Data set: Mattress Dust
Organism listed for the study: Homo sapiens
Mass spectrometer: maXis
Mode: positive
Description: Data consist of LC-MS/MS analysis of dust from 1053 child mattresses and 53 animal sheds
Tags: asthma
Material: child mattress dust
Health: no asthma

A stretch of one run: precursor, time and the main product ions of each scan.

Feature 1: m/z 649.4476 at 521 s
m/z 649.449, Int. 100

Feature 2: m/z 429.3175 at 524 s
m/z 309.277, Int. 10 / m/z 310.284, Int. 3 / m/z 310.308, Int. 2 / m/z 311.293, Int. 4 / m/z 324.325, Int. 6 / m/z 325.329, Int. 4 / m/z 429.317, Int. 100

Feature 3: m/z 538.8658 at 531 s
m/z 144.074, Int. 39 / m/z 177.112, Int. 100 / m/z 289.165, Int. 50

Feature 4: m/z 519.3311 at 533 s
m/z 144.078, Int. 7 / m/z 177.111, Int. 4 / m/z 289.161, Int. 5 / m/z 517.370, Int. 21 / m/z 519.332, Int. 100

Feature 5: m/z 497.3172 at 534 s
m/z 133.087, Int. 5 / m/z 144.078, Int. 8 / m/z 177.113, Int. 9 / m/z 221.138, Int. 5 / m/z 497.318, Int. 100

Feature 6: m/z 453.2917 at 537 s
m/z 333.190, Int. 8 / m/z 453.291, Int. 100

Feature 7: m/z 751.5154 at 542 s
m/z 751.515, Int. 100

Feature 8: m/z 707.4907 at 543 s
m/z 133.085, Int. 1 / m/z 707.490, Int. 100

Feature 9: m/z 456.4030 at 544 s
m/z 165.129, Int. 4 / m/z 337.308, Int. 100 / m/z 338.310, Int. 26 / m/z 339.317, Int. 5 / m/z 456.403, Int. 26

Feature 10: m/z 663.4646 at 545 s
m/z 663.464, Int. 100

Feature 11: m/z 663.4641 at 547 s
m/z 663.464, Int. 100

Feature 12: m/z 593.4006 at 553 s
m/z 111.042, Int. 4 / m/z 133.086, Int. 2 / m/z 155.064, Int. 4 / m/z 156.074, Int. 4 / m/z 171.064, Int. 3 / m/z 183.096, Int. 3 / m/z 184.113, Int. 2 / m/z 188.066, Int. 2 / m/z 199.093, Int. 4 / m/z 218.072, Int. 4 / m/z 271.154, Int. 2 / m/z 287.143, Int. 7 / m/z 303.141, Int. 3 / m/z 591.375, Int. 2 / m/z 593.402, Int. 100
